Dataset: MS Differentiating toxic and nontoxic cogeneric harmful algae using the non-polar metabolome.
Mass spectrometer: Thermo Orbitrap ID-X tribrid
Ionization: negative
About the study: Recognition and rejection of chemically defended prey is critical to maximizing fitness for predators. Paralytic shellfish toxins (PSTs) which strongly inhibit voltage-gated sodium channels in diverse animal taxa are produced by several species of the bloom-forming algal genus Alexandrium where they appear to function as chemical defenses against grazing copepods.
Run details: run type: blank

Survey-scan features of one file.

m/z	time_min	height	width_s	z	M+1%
599.013	10.43	5.8e4	25	-	-
262.995	10.43	5.1e4	5	-	-
305.003	10.43	4.5e4	85	-	-
359.013	10.43	4.1e4	14	-	-
769.049	10.44	5.0e4	18	-	-
509.025	10.44	4.5e4	14	-	-
269.002	10.44	4.5e4	14	-	-
759.045	10.44	4.4e4	12	-	-
399.026	10.44	4.3e4	20	-	-
348.992	10.44	5.9e4	90	-	-
319.001	10.44	4.7e4	21	-	-
723.027	10.44	4.4e4	11	-	-
298.996	10.45	6.0e4	34	-	-
356.998	10.45	5.1e4	6	-	-
625.110	10.46	9.7e4	7	-	-
531.027	10.46	5.9e4	34	-	-
655.077	10.46	5.4e4	18	-	-
533.006	10.46	4.9e4	21	-	-
559.020	10.46	4.4e4	17	-	-
675.025	10.46	4.4e4	13	-	-
490.995	10.47	4.1e4	4	-	-
298.996	10.48	5.9e4	33	-	-
367.019	10.48	4.4e4	7	-	-
783.027	10.48	4.0e4	19	-	-
561.016	10.49	4.8e4	24	-	-
339.008	10.50	6.0e4	8	-	-
623.113	10.51	8.1e4	90	-	-
663.846	10.51	4.7e4	13	-	-
577.134	10.51	4.2e4	13	-	-
597.054	10.52	5.0e4	4	-	-
386.989	10.52	4.0e4	21	-	-
214.994	10.53	4.8e4	12	-	-
231.932	10.53	4.5e4	68	-	-
1165.989	10.53	4.3e4	29	-	-
851.821	10.53	4.2e4	4	-	-
383.014	10.53	4.2e4	8	-	-
859.039	10.53	4.2e4	16	-	-
262.995	10.55	4.6e4	4	-	-
555.497	10.58	5.2e4	36	-	-
603.008	10.58	4.4e4	21	-	-
1265.982	10.59	9.4e4	104	-	-
681.015	10.59	5.3e4	32	-	-
1366.979	10.59	5.1e4	22	-	-
707.051	10.59	4.9e4	8	-	-
533.043	10.59	4.8e4	22	-	-
711.027	10.60	5.2e4	33	-	-
262.995	10.60	5.2e4	6	-	-
663.026	10.61	4.5e4	34	-	-
339.007	10.62	4.4e4	4	-	-
591.149	10.63	4.7e4	21	-	-
302.987	10.63	4.5e4	48	-	-
173.436	10.64	5.1e4	9	-	-
230.986	10.64	4.3e4	18	-	-
611.095	10.65	8.1e4	29	-	-
296.890	10.66	4.0e4	18	-	-
761.061	10.66	4.0e4	17	-	-
495.009	10.67	5.1e4	7	-	-
344.997	10.67	4.5e4	64	-	-
247.000	10.68	5.7e4	19	-	-
565.047	10.69	4.5e4	8	-	-
444.891	10.69	1.0e5	83	-	-
383.014	10.69	4.6e4	12	-	-
226.995	10.70	6.5e4	16	-	-
415.021	10.70	5.0e4	19	-	-
284.997	10.70	4.7e4	64	-	-
560.808	10.70	4.2e4	6	-	-
707.051	10.70	4.0e4	12	-	-
601.011	10.70	4.0e4	16	-	-
356.998	10.71	6.6e4	7	-	-
262.994	10.71	4.2e4	7	-	-
861.851	10.71	4.0e4	3	-	-
575.136	10.73	6.5e4	19	-	-
499.020	10.73	5.8e4	46	-	-
468.897	10.73	4.6e4	55	-	-
771.065	10.73	4.3e4	26	-	-
595.082	10.74	6.5e4	78	-	-
561.121	10.74	5.2e4	51	-	-
408.991	10.74	4.9e4	30	-	-
680.850	10.74	4.5e4	22	-	-
697.011	10.74	4.4e4	8	-	-
631.020	10.74	4.3e4	6	-	-
226.995	10.75	7.9e4	23	-	-
351.008	10.75	5.9e4	16	-	-
757.049	10.75	4.3e4	29	-	-
214.994	10.75	4.1e4	7	-	-
173.435	10.76	8.0e4	19	-	-
673.087	10.76	7.1e4	142	-	-
331.002	10.76	4.9e4	5	-	-
395.015	10.76	4.7e4	13	-	-
753.852	10.76	4.1e4	9	-	-
595.001	10.76	4.1e4	15	-	-
347.013	10.77	4.3e4	43	-	-
685.106	10.77	4.3e4	16	-	-
280.985	10.77	4.0e4	7	-	-
687.103	10.78	4.2e4	37	-	-
609.017	10.78	4.0e4	16	-	-
641.061	10.79	5.4e4	107	-	-
719.052	10.79	4.7e4	11	-	-
480.993	10.79	4.4e4	8	-	-
280.985	10.79	4.1e4	9	-	-
308.916	10.80	6.3e4	89	-	-
339.007	10.80	5.3e4	7	-	-
774.799	10.82	1.1e5	11	-	-
339.007	10.82	5.3e4	7	-	-
271.002	10.82	4.4e4	24	-	-
607.101	10.82	4.4e4	49	-	-
825.036	10.82	4.1e4	19	-	-
218.989	10.83	9.8e4	28	-	-
356.998	10.83	6.6e4	4	-	-
285.165	10.83	5.6e4	50	-	-
1122.769	10.83	4.5e4	4	-	-
787.846	10.83	4.2e4	7	-	-
897.037	10.83	4.1e4	4	-	-
368.999	10.84	5.9e4	23	-	-
415.021	10.84	4.4e4	19	-	-
351.008	10.85	6.5e4	9	-	-
910.775	10.85	5.9e4	8	-	-
675.084	10.85	5.9e4	136	-	-
764.771	10.85	4.7e4	14	-	-
709.047	10.85	4.6e4	27	-	-
395.014	10.85	4.2e4	19	-	-
537.902	10.86	6.6e4	70	-	-
627.007	10.86	4.2e4	6	-	-
545.006	10.86	4.1e4	18	-	-
497.025	10.87	5.1e4	34	-	-
567.006	10.87	4.2e4	21	-	-
485.024	10.87	4.0e4	14	-	-
383.014	10.87	4.0e4	6	-	-
213.015	10.88	6.8e4	132	-	-
418.996	10.88	5.9e4	29	-	-
394.995	10.88	5.4e4	16	-	-
447.027	10.89	5.7e4	36	-	-
420.992	10.89	4.4e4	10	-	-
401.925	10.90	4.9e4	38	-	-
236.996	10.90	4.5e4	32	-	-
978.762	10.90	4.3e4	4	-	-
731.033	10.90	4.1e4	22	-	-
593.042	10.90	4.1e4	10	-	-
783.834	10.91	5.1e4	30	-	-
599.033	10.92	4.8e4	23	-	-
647.014	10.92	4.5e4	8	-	-
827.033	10.92	4.0e4	12	-	-
605.004	10.93	4.0e4	42	-	-
376.903	10.94	7.4e4	78	-	-
280.985	10.94	4.9e4	16	-	-
262.995	10.94	4.2e4	13	-	-
421.011	10.94	4.2e4	53	-	-
783.027	10.94	4.0e4	18	-	-
685.864	10.95	5.1e4	4	-	-
533.006	10.95	4.5e4	36	-	-
224.996	10.95	4.2e4	4	-	-
197.963	10.95	4.1e4	6	-	-
383.014	10.95	4.6e4	14	-	-
645.056	10.96	8.2e4	132	-	-
501.036	10.96	5.7e4	24	-	-
527.016	10.96	5.3e4	15	-	-
615.027	10.96	4.8e4	26	-	-
677.042	10.96	4.4e4	29	-	-
356.998	10.97	6.2e4	9	-	-
657.074	10.98	8.8e4	106	-	-
322.993	10.98	5.1e4	36	-	-
730.817	10.98	4.2e4	6	-	-
416.997	10.98	4.1e4	21	-	-
173.436	10.99	4.9e4	6	-	-
418.996	10.99	4.5e4	9	-	-
583.001	10.99	4.4e4	11	-	-
523.002	11.00	6.6e4	45	-	-
808.834	11.00	5.4e4	9	-	-
715.847	11.00	4.3e4	3	-	-
621.017	11.00	4.2e4	4	-	-
1044.753	11.00	4.0e4	6	-	-
706.812	11.01	9.2e4	67	-	-
629.043	11.01	6.1e4	71	-	-
376.985	11.01	5.6e4	44	-	-
577.011	11.02	4.8e4	5	-	-
762.773	11.02	4.6e4	34	-	-
637.129	11.03	6.7e4	97	-	-
319.002	11.03	4.9e4	3	-	-
193.087	11.03	4.6e4	39	-	-
495.009	11.03	4.4e4	21	-	-
543.047	11.03	4.2e4	9	-	-
398.989	11.03	4.2e4	9	-	-
339.007	11.04	4.6e4	12	-	-
976.765	11.05	6.0e4	89	-	-
382.994	11.05	5.8e4	64	-	-
919.809	11.05	4.9e4	4	-	-
493.030	11.05	4.0e4	16	-	-
784.828	11.06	1.1e5	71	-	-
298.996	11.06	6.3e4	4	-	-
816.825	11.06	5.5e4	11	-	-
367.019	11.06	4.6e4	39	-	-
1122.769	11.06	4.0e4	19	-	-
368.999	11.07	5.5e4	12	-	-
579.872	11.07	5.5e4	20	-	-
356.998	11.07	5.2e4	9	-	-
647.014	11.07	4.7e4	7	-	-
254.987	11.07	4.4e4	34	-	-
657.055	11.07	4.2e4	16	-	-
663.846	11.07	4.1e4	9	-	-
690.879	11.07	4.0e4	10	-	-
555.497	11.07	5.0e4	26	-	-
559.020	11.07	4.1e4	24	-	-
319.002	11.08	5.4e4	3	-	-
830.761	11.08	4.6e4	66	-	-
541.031	11.08	4.6e4	47	-	-
637.010	11.08	4.5e4	55	-	-
691.021	11.08	4.3e4	19	-	-
439.002	11.08	4.0e4	11	-	-
581.066	11.08	4.0e4	5	-	-
723.063	11.09	4.8e4	21	-	-
533.043	11.09	4.4e4	16	-	-
779.051	11.09	4.1e4	16	-	-
511.021	11.10	4.8e4	56	-	-
561.016	11.11	4.5e4	7	-	-
847.039	11.12	4.7e4	31	-	-
421.011	11.12	4.1e4	18	-	-
364.877	11.13	5.0e4	18	-	-
829.048	11.13	4.7e4	21	-	-
753.852	11.13	4.5e4	9	-	-
427.001	11.13	4.4e4	22	-	-
513.036	11.13	4.2e4	21	-	-
683.032	11.14	5.4e4	22	-	-
595.038	11.14	4.6e4	6	-	-
787.846	11.14	4.3e4	14	-	-
317.003	11.15	4.9e4	12	-	-
797.042	11.15	4.5e4	22	-	-
577.134	11.16	4.5e4	62	-	-
748.837	11.17	5.5e4	12	-	-
495.009	11.17	4.3e4	16	-	-
427.021	11.17	4.2e4	5	-	-
490.995	11.18	4.6e4	23	-	-
816.825	11.18	4.6e4	3	-	-
761.024	11.18	4.1e4	17	-	-
483.045	11.18	4.1e4	20	-	-
262.995	11.19	5.6e4	11	-	-
689.061	11.19	4.0e4	6	-	-
580.865	11.20	1.1e5	101	-	-
716.841	11.20	1.1e5	86	-	-
908.778	11.20	8.6e4	72	-	-
281.006	11.20	5.3e4	116	-	-
334.993	11.20	4.8e4	36	-	-
777.055	11.20	4.6e4	4	-	-
481.030	11.20	4.5e4	47	-	-
354.999	11.20	4.5e4	16	-	-
1132.798	11.20	4.3e4	11	-	-
230.987	11.20	4.3e4	52	-	-
467.448	11.20	4.2e4	6	-	-
603.008	11.20	4.2e4	43	-	-
337.009	11.20	4.1e4	18	-	-
329.003	11.20	4.1e4	9	-	-
637.048	11.20	4.1e4	5	-	-
727.039	11.20	4.0e4	9	-	-
842.787	11.21	7.6e4	78	-	-
1566.967	11.21	5.4e4	37	-	-
374.989	11.21	4.8e4	8	-	-
696.783	11.21	4.2e4	17	-	-
565.047	11.21	4.2e4	13	-	-
593.042	11.22	5.7e4	18	-	-
715.846	11.22	4.7e4	17	-	-
399.026	11.22	4.6e4	17	-	-
775.039	11.22	4.1e4	27	-	-
615.044	11.23	5.2e4	17	-	-
655.039	11.23	4.7e4	6	-	-
978.762	11.23	4.3e4	29	-	-
254.987	11.23	4.0e4	10	-	-
331.002	11.24	5.5e4	41	-	-
269.002	11.24	5.1e4	11	-	-
599.033	11.24	4.0e4	9	-	-
543.027	11.25	4.5e4	17	-	-
356.998	11.26	5.8e4	5	-	-
383.014	11.26	5.1e4	12	-	-
647.859	11.26	4.9e4	16	-	-
380.999	11.26	4.8e4	12	-	-
396.990	11.26	4.5e4	4	-	-
747.045	11.27	5.1e4	22	-	-
631.020	11.27	4.5e4	8	-	-
671.014	11.27	4.4e4	3	-	-
709.047	11.27	4.3e4	14	-	-
442.996	11.27	4.3e4	3	-	-
809.850	11.28	4.5e4	18	-	-
741.863	11.28	4.5e4	34	-	-
264.991	11.29	4.5e4	18	-	-
575.051	11.29	4.5e4	6	-	-
879.045	11.29	4.3e4	13	-	-
680.850	11.29	4.2e4	14	-	-
589.152	11.30	5.4e4	24	-	-
751.020	11.30	5.0e4	14	-	-
262.995	11.30	4.9e4	4	-	-
567.026	11.30	4.1e4	21	-	-
627.107	11.32	5.4e4	34	-	-
595.038	11.32	4.2e4	14	-	-
509.005	11.32	4.1e4	7	-	-
789.055	11.32	4.0e4	32	-	-
731.033	11.32	4.0e4	7	-	-
351.008	11.33	5.8e4	36	-	-
377.004	11.33	4.9e4	90	-	-
565.047	11.33	4.9e4	24	-	-
297.017	11.33	4.3e4	8	-	-
447.027	11.33	4.1e4	9	-	-
173.435	11.34	7.8e4	33	-	-
651.871	11.34	6.5e4	7	-	-
713.042	11.34	4.9e4	45	-	-
307.001	11.34	4.5e4	9	-	-
543.047	11.34	4.2e4	7	-	-
280.985	11.35	5.0e4	24	-	-
555.497	11.35	4.6e4	9	-	-
1132.799	11.35	4.5e4	4	-	-
333.938	11.35	4.1e4	12	-	-
563.051	11.35	4.0e4	8	-	-
339.007	11.36	4.9e4	14	-	-
1366.979	11.37	5.8e4	11	-	-
379.000	11.37	5.7e4	22	-	-
811.058	11.37	4.8e4	16	-	-
376.985	11.37	4.1e4	4	-	-
729.018	11.37	4.0e4	44	-	-
673.030	11.38	4.3e4	13	-	-
230.989	11.39	4.5e4	42	-	-
394.995	11.39	4.3e4	21	-	-
439.002	11.39	4.1e4	24	-	-
690.879	11.40	4.9e4	11	-	-
579.872	11.40	4.5e4	11	-	-
615.027	11.41	5.0e4	15	-	-
503.015	11.41	4.2e4	18	-	-
256.986	11.42	5.4e4	15	-	-
765.036	11.42	4.9e4	20	-	-
265.011	11.42	4.8e4	19	-	-
497.005	11.42	4.1e4	13	-	-
667.021	11.42	4.1e4	8	-	-
645.035	11.42	4.0e4	19	-	-
262.995	11.42	4.0e4	3	-	-
218.989	11.43	7.6e4	20	-	-
696.783	11.43	5.1e4	6	-	-
214.994	11.43	4.3e4	14	-	-
529.031	11.43	4.3e4	21	-	-
453.018	11.44	4.6e4	21	-	-
653.023	11.44	4.4e4	8	-	-
699.027	11.44	4.4e4	11	-	-
1044.753	11.44	4.3e4	29	-	-
625.049	11.44	4.2e4	13	-	-
840.790	11.45	1.1e5	91	-	-
677.041	11.45	5.2e4	23	-	-
421.011	11.45	4.4e4	25	-	-
319.001	11.45	4.2e4	14	-	-
336.993	11.46	5.5e4	15	-	-
797.042	11.46	5.0e4	6	-	-
852.816	11.47	8.2e4	57	-	-
783.834	11.47	5.4e4	19	-	-
657.055	11.47	4.4e4	9	-	-
388.985	11.47	4.3e4	22	-	-
248.996	11.48	5.6e4	9	-	-
491.034	11.48	5.4e4	6	-	-
631.040	11.49	7.8e4	160	-	-
683.032	11.49	5.0e4	24	-	-
603.168	11.49	4.4e4	13	-	-
741.054	11.49	4.4e4	6	-	-
638.824	11.50	9.1e4	24	-	-
298.996	11.50	5.7e4	33	-	-
280.985	11.50	5.3e4	22	-	-
333.018	11.50	4.2e4	17	-	-
821.840	11.50	4.1e4	3	-	-
297.017	11.50	4.0e4	12	-	-
339.008	11.51	4.6e4	7	-	-
561.016	11.51	4.4e4	17	-	-
673.875	11.52	5.8e4	17	-	-
356.998	11.52	5.1e4	11	-	-
545.043	11.52	4.5e4	14	-	-
737.043	11.52	4.5e4	11	-	-
851.822	11.52	4.4e4	8	-	-
861.055	11.52	4.2e4	6	-	-
843.027	11.52	4.0e4	4	-	-
639.126	11.53	6.2e4	4	-	-
368.999	11.53	4.9e4	19	-	-
188.998	11.53	4.6e4	3	-	-
655.039	11.54	4.1e4	7	-	-
344.997	11.55	5.6e4	14	-	-
527.468	11.55	5.4e4	16	-	-
740.846	11.55	4.9e4	32	-	-
613.092	11.55	4.7e4	8	-	-
727.038	11.55	4.2e4	16	-	-
339.007	11.56	5.0e4	11	-	-
748.837	11.57	5.9e4	11	-	-
920.803	11.57	5.7e4	14	-	-
265.011	11.57	4.8e4	21	-	-
663.026	11.57	4.2e4	41	-	-
731.834	11.57	4.1e4	6	-	-
218.989	11.58	8.6e4	18	-	-
351.008	11.58	5.4e4	4	-	-
173.436	11.58	7.1e4	10	-	-
356.998	11.58	5.8e4	3	-	-
394.995	11.58	4.3e4	16	-	-
648.853	11.59	1.1e5	61	-	-
545.006	11.60	5.0e4	13	-	-
615.044	11.61	4.6e4	18	-	-
609.098	11.62	7.9e4	18	-	-
741.863	11.62	4.8e4	21	-	-
310.996	11.62	4.7e4	12	-	-
697.029	11.62	4.7e4	5	-	-
679.057	11.63	4.7e4	9	-	-
539.016	11.63	4.4e4	4	-	-
376.985	11.63	4.3e4	7	-	-
